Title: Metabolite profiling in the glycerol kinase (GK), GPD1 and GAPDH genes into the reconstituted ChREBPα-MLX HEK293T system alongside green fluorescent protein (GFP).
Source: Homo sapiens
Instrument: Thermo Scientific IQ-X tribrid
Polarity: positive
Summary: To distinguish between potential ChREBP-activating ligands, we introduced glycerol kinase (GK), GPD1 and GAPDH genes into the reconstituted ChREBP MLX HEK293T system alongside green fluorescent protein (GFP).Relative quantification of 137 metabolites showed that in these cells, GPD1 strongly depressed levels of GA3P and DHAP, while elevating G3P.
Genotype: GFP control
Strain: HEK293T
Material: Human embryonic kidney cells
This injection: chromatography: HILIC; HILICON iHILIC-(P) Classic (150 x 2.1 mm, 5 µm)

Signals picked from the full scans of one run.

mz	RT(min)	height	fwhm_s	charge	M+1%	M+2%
610.866	14.95	4.1e4	13	-	-	-
939.751	14.95	4.0e4	9	-	-	-
634.820	14.95	3.9e4	11	-	-	-
583.812	14.95	3.8e4	12	-	-	-
541.821	14.95	3.6e4	9	-	-	-
548.866	14.97	2.1e5	15	-	-	-
104.992	14.97	1.7e5	21	-	-	-
250.949	14.97	1.5e5	18	-	-	-
106.972	14.97	1.5e5	21	-	-	-
316.922	14.97	1.3e5	18	-	-	-
950.741	14.97	1.1e5	13	-	-	-
358.894	14.97	1.1e5	15	-	-	-
866.732	14.97	7.6e4	12	-	-	-
87.977	14.97	7.3e4	18	-	-	-
168.957	14.97	5.1e4	15	-	-	-
925.755	14.97	3.7e4	6	-	-	-
128.948	15.00	2.3e5	23	-	-	-
168.953	15.00	1.2e5	21	-	-	-
168.938	15.00	1.1e5	18	-	-	-
234.929	15.00	1.1e5	17	-	-	-
274.893	15.00	9.4e4	15	-	-	-
274.925	15.00	8.9e4	13	-	-	-
422.886	15.00	7.1e4	15	-	-	-
852.765	15.00	5.2e4	6	-	-	-
883.764	15.00	4.4e4	7	-	-	-
340.902	15.00	4.4e4	12	-	-	-
872.773	15.00	4.3e4	9	-	-	-
861.782	15.00	3.9e4	6	-	-	-
234.900	15.00	3.6e4	17	-	-	-
652.768	15.02	2.9e5	10	-	-	-
820.733	15.02	1.8e5	10	-	-	-
780.715	15.02	1.4e5	9	-	-	-
922.751	15.02	1.0e5	7	-	-	-
838.770	15.02	7.9e4	7	-	-	-
714.741	15.02	7.7e4	10	-	-	-
970.662	15.02	7.5e4	12	-	-	-
944.732	15.02	6.8e4	9	-	-	-
948.679	15.02	6.7e4	9	-	-	-
864.697	15.02	5.4e4	9	-	-	-
776.768	15.02	5.4e4	7	-	-	-
157.084	15.02	5.1e4	19	-	-	-
984.751	15.02	5.1e4	9	-	-	-
610.777	15.02	4.6e4	10	-	-	-
966.715	15.02	4.6e4	7	-	-	-
136.048	15.02	4.0e4	23	-	-	-
608.778	15.05	3.9e5	10	-	-	-
674.750	15.05	3.0e5	10	1	6	11
546.804	15.05	2.8e5	10	-	-	-
524.822	15.05	2.6e5	10	-	-	-
630.786	15.05	2.5e5	10	-	-	-
436.842	15.05	2.0e5	9	-	-	-
608.805	15.05	1.9e5	9	-	-	-
714.769	15.05	1.7e5	10	-	-	-
736.751	15.05	1.6e5	10	-	-	-
670.805	15.05	1.6e5	9	-	-	-
692.787	15.05	1.6e5	10	-	-	-
586.822	15.05	1.4e5	12	-	-	-
798.751	15.05	1.3e5	10	-	-	-
758.732	15.05	1.1e5	10	-	-	-
842.715	15.05	1.1e5	9	-	-	-
564.840	15.05	1.1e5	10	-	-	-
144.921	15.05	1.0e5	7	-	-	-
648.823	15.05	9.9e4	9	-	-	-
732.805	15.05	6.8e4	10	-	-	-
900.770	15.05	5.9e4	10	-	-	-
816.788	15.05	5.7e4	7	-	-	-
754.787	15.05	5.6e4	7	-	-	-
860.750	15.05	4.9e4	7	-	-	-
926.697	15.05	4.7e4	9	-	-	-
986.638	15.05	4.5e4	10	-	-	-
880.671	15.05	4.3e4	7	-	-	-
960.707	15.05	4.0e4	7	-	-	-
584.760	15.07	5.1e5	9	1	6	17
418.857	15.07	3.8e5	10	-	-	-
440.839	15.07	3.8e5	10	-	-	-
330.878	15.07	2.6e5	10	-	-	-
502.839	15.07	2.3e5	10	-	-	-
624.752	15.07	2.1e5	9	-	-	-
690.724	15.07	2.0e5	9	-	-	-
668.742	15.07	2.0e5	7	-	-	-
730.743	15.07	1.4e5	7	-	-	-
708.761	15.07	1.3e5	7	-	-	-
836.707	15.07	1.3e5	7	-	-	-
542.858	15.07	1.1e5	12	-	-	-
796.689	15.07	1.0e5	9	-	-	-
774.707	15.07	9.2e4	9	-	-	-
814.725	15.07	8.9e4	7	-	-	-
858.689	15.07	7.4e4	7	-	-	-
287.245	15.07	6.5e4	10	-	-	-
938.725	15.07	6.5e4	10	-	-	-
730.715	15.07	5.7e4	6	-	-	-
854.743	15.07	5.1e4	7	-	-	-
626.751	15.07	4.1e4	6	-	-	-
144.917	15.07	4.1e4	10	-	-	-
964.654	15.07	4.0e4	9	-	-	-
916.743	15.07	3.7e4	7	-	-	-
438.860	15.07	3.7e4	7	-	-	-
792.743	15.07	3.6e4	7	-	-	-
692.723	15.07	3.5e4	6	-	-	-
518.788	15.10	4.9e5	9	-	-	-
312.893	15.10	3.2e5	10	-	-	-
268.903	15.10	2.2e5	10	-	-	-
562.778	15.10	2.0e5	9	-	-	-
646.760	15.10	1.6e5	7	-	-	-
706.699	15.10	1.5e5	7	-	-	-
480.858	15.10	1.5e5	12	-	-	-
540.796	15.10	1.4e5	9	-	-	-
624.779	15.10	1.3e5	9	-	-	-
686.779	15.10	1.2e5	7	-	-	-
752.725	15.10	1.2e5	9	-	-	-
768.699	15.10	1.0e5	7	-	-	-
520.786	15.10	9.2e4	7	-	-	-
602.796	15.10	9.1e4	9	-	-	-
580.814	15.10	8.3e4	9	-	-	-
346.852	15.10	7.9e4	9	-	-	-
812.664	15.10	7.5e4	7	-	-	-
874.663	15.10	6.9e4	6	-	-	-
664.796	15.10	6.8e4	10	-	-	-
830.699	15.10	6.5e4	7	-	-	-
452.816	15.10	6.0e4	7	-	-	-
332.896	15.10	5.9e4	10	-	-	-
226.911	15.10	5.8e4	12	-	-	-
770.760	15.10	5.2e4	9	-	-	-
266.924	15.10	5.0e4	10	-	-	-
748.778	15.10	4.9e4	7	-	-	-
494.769	15.12	6.6e5	7	1	5	20
350.849	15.12	6.1e5	9	-	-	-
600.734	15.12	3.4e5	7	1	7	23
534.762	15.12	3.2e5	9	-	-	-
434.832	15.12	2.6e5	9	-	-	-
456.813	15.12	2.4e5	9	-	-	-
228.910	15.12	2.2e5	12	-	-	-
662.734	15.12	1.7e5	6	-	-	-
578.752	15.12	1.7e5	9	-	-	-
684.716	15.12	1.6e5	7	-	-	-
496.832	15.12	1.5e5	9	-	-	-
518.814	15.12	1.5e5	9	-	-	-
700.690	15.12	1.2e5	7	-	-	-
746.718	15.12	1.2e5	7	-	-	-
640.726	15.12	1.1e5	7	-	-	-
558.833	15.12	1.1e5	9	-	-	-
722.672	15.12	1.0e5	6	-	-	-
640.753	15.12	1.0e5	7	-	-	-
556.770	15.12	9.8e4	7	-	-	-
702.752	15.12	9.3e4	7	-	-	-
724.735	15.12	9.1e4	7	-	-	-
352.847	15.12	8.9e4	7	-	-	-
618.770	15.12	8.9e4	7	-	-	-
852.681	15.12	8.0e4	6	-	-	-
784.673	15.12	6.9e4	6	-	-	-
846.673	15.12	6.8e4	6	-	-	-
868.655	15.12	6.8e4	6	-	-	-
536.761	15.12	6.6e4	9	-	-	-
656.700	15.12	6.5e4	7	-	-	-
790.681	15.12	6.4e4	6	-	-	-
786.735	15.12	5.3e4	6	-	-	-
828.637	15.12	5.2e4	6	-	-	-
806.655	15.12	4.9e4	7	-	-	-
580.751	15.12	4.1e4	6	-	-	-
458.812	15.12	4.1e4	6	-	-	-
510.743	15.15	4.9e5	8	-	-	-
240.887	15.15	2.9e5	11	-	-	-
616.708	15.15	2.7e5	7	-	-	-
550.736	15.15	2.6e5	8	-	-	-
80.954	15.15	2.6e5	12	-	-	-
328.867	15.15	2.2e5	9	-	-	-
472.787	15.15	2.2e5	7	-	-	-
450.805	15.15	2.1e5	8	-	-	-
430.796	15.15	1.7e5	9	-	-	-
594.726	15.15	1.5e5	6	-	-	-
512.806	15.15	1.5e5	8	-	-	-
678.708	15.15	1.4e5	6	-	-	-
534.788	15.15	1.2e5	7	-	-	-
574.806	15.15	1.1e5	8	-	-	-
596.788	15.15	1.1e5	8	-	-	-
656.727	15.15	9.7e4	6	-	-	-
718.726	15.15	9.5e4	6	-	-	-
572.744	15.15	8.7e4	8	-	-	-
284.877	15.15	8.7e4	9	-	-	-
762.691	15.15	8.3e4	7	-	-	-
738.646	15.15	8.3e4	6	-	-	-
716.665	15.15	8.1e4	8	-	-	-
634.744	15.15	7.9e4	8	-	-	-
680.770	15.15	7.3e4	7	-	-	-
552.734	15.15	7.3e4	8	-	-	-
618.707	15.15	7.2e4	6	-	-	-
800.647	15.15	6.4e4	8	-	-	-
696.744	15.15	6.3e4	8	-	-	-
778.665	15.15	5.9e4	8	-	-	-
756.682	15.15	5.8e4	8	-	-	-
672.674	15.15	4.5e4	6	-	-	-
596.724	15.15	4.3e4	6	-	-	-
862.647	15.15	4.2e4	6	-	-	-
474.786	15.15	4.1e4	6	-	-	-
844.612	15.15	4.0e4	6	-	-	-
242.885	15.15	3.8e4	12	-	-	-
348.870	15.15	3.7e4	7	-	-	-
718.663	15.15	3.7e4	6	-	-	-
802.708	15.15	3.6e4	6	-	-	-
444.771	15.17	5.0e5	9	-	-	-
